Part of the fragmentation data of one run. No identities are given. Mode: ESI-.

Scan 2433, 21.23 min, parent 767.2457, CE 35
mz: [383.160, 747.300]
height: [1000, 174]

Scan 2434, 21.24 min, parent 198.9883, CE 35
mz: [154.925]
height: [1000]

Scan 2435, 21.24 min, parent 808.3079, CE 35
mz: [376.961, 383.122, 384.225, 385.298, 386.054, 393.875, 467.090, 468.301, 548.183, 660.389, 730.346]
height: [398, 670, 640, 1000, 207, 550, 230, 415, 143, 455, 698]

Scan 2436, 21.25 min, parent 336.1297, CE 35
mz: [128.132, 129.025, 154.984, 168.919, 174.970, 193.230, 210.146, 247.259, 251.003, 253.835, 277.110, 291.251, 292.995]
height: [89, 184, 65, 88, 98, 71, 40, 74, 77, 564, 517, 22, 1000]

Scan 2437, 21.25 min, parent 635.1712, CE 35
mz: [265.897, 267.260, 268.035, 294.983, 306.053, 342.936, 383.246, 427.085, 427.973, 435.183, 436.109, 459.133, 503.248, 504.876, 505.487, 506.387, 523.065, 530.261, 545.075, 547.138, 589.387, 591.124, 592.102, 598.524, 615.446, 617.485]
height: [103, 119, 63, 1000, 196, 128, 201, 131, 307, 285, 101, 165, 153, 143, 132, 600, 309, 153, 167, 669, 128, 294, 292, 135, 117, 182]

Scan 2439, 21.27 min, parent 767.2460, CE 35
mz: [383.161, 427.099, 427.768, 747.304, 749.310]
height: [1000, 61, 28, 513, 45]

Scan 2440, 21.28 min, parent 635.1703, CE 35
mz: [237.094, 265.956, 268.204, 282.804, 294.144, 295.234, 305.968, 342.031, 383.258, 427.025, 435.252, 436.356, 505.152, 506.112, 517.765, 534.096, 547.062, 548.199, 588.952, 591.258, 592.193, 615.449, 616.613, 617.550]
height: [160, 43, 69, 98, 160, 1000, 109, 92, 208, 101, 266, 150, 334, 88, 88, 131, 422, 40, 434, 238, 333, 40, 328, 230]

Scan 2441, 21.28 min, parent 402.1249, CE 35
mz: [273.180, 340.079]
height: [522, 1000]

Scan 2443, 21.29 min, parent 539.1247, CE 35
mz: [154.917, 199.031, 216.913, 306.030, 332.950, 351.166, 365.142, 379.403, 412.419, 440.842, 450.687, 481.370, 495.294, 497.016, 498.273, 503.375]
height: [46, 1000, 47, 22, 215, 48, 61, 23, 63, 100, 78, 39, 100, 48, 103, 101]

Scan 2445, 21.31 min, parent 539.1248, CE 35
mz: [154.805, 198.929, 201.120, 258.890, 274.050, 283.144, 332.982, 351.069, 364.965, 395.332, 412.119, 423.223, 451.251, 478.219, 495.028, 497.523, 507.495, 511.517, 523.067]
height: [283, 1000, 81, 40, 43, 69, 323, 391, 241, 38, 69, 102, 249, 577, 265, 50, 41, 55, 315]

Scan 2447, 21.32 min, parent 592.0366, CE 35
mz: [253.946, 267.999, 283.983, 312.985, 326.014, 334.122, 342.112, 343.113, 346.056, 362.101, 373.082, 382.973, 392.071, 416.155, 417.334, 460.086, 461.035, 502.071, 504.156, 548.209, 571.430, 574.141]
height: [47, 26, 74, 309, 308, 252, 156, 22, 27, 49, 32, 23, 285, 30, 25, 899, 527, 275, 719, 1000, 30, 79]

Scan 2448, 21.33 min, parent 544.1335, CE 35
mz: [318.072, 354.852, 384.316, 412.107, 413.333, 415.086, 423.478, 432.979, 453.033, 458.021, 469.256, 481.886, 498.106, 525.447, 527.059]
height: [765, 732, 818, 856, 370, 618, 1000, 752, 443, 287, 654, 296, 249, 260, 945]

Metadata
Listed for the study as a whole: Petroselinum crispum, blank sample
Instrument: LTQ-FT (Thermo Fisher Scientific)
Sample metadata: tissue: root; cultivar: Paramount; organism: Petroselinum crispum; treatment: cultivation shelf grown
Data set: LC-MS analysis of parsley
